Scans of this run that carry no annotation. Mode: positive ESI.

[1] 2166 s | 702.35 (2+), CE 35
strong (>30%): 692.683
medium (5-30%): 627.338 628.067 636.135 659.286 684.175 693.494 726.399 882.518 1016.475

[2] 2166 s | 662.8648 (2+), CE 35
strong (>30%): 1040.672 1041.717
medium (5-30%): 285.151 521.034
weak (<5%): 570.264 571.039 596.385 729.444 816.488 830.568

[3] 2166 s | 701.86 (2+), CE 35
strong (>30%): 692.665
medium (5-30%): 503.271 627.249 636.161 659.451 660.725 684.568 726.463 882.487 1016.539

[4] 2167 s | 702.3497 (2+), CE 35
strong (>30%): 692.693
medium (5-30%): 627.231 636.107 659.381 684.566 693.580 726.449 845.468 882.442 1016.531

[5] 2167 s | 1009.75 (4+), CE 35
strong (>30%): 948.024 962.415 968.574 972.745 1263.726 1296.618
medium (5-30%): 896.244 1097.153 1132.493 1998.374

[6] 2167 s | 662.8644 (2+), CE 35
strong (>30%): 1040.665 1041.657
medium (5-30%): 285.155 521.038 570.538 729.501
weak (<5%): 267.307 596.442 636.272 830.499

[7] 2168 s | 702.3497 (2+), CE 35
strong (>30%): 559.265 619.974 684.566 693.085 845.480 945.463
medium (5-30%): 459.332 628.158 628.924 1256.651

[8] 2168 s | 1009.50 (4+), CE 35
strong (>30%): 968.231
medium (5-30%): 947.760 955.250 962.197 963.572 972.576 1132.476 1257.530 1263.359 1296.422

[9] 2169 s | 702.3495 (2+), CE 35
strong (>30%): 692.690
medium (5-30%): 619.846 627.302 660.564 684.236 693.580 726.463 845.464 882.536 945.487

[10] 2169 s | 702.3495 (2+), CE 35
strong (>30%): 559.275 619.838 684.406 693.091 845.429 945.494
medium (5-30%): 459.299 627.874 628.851 1256.650

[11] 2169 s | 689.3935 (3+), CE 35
strong (>30%): 782.231 912.336
medium (5-30%): 504.367 514.330 515.008 612.559 843.503 1027.625 1039.627 1987.025

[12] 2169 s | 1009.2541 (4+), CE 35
strong (>30%): 947.951 968.416
medium (5-30%): 853.777 955.480 962.515 972.738 1132.539 1263.281 1263.929 1296.692

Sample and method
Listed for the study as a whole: food metagenome, blank sample
Instrument: LTQ-FT (Thermo Fisher Scientific)
Sample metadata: organism: food metagenome; food: Yogurt
Title: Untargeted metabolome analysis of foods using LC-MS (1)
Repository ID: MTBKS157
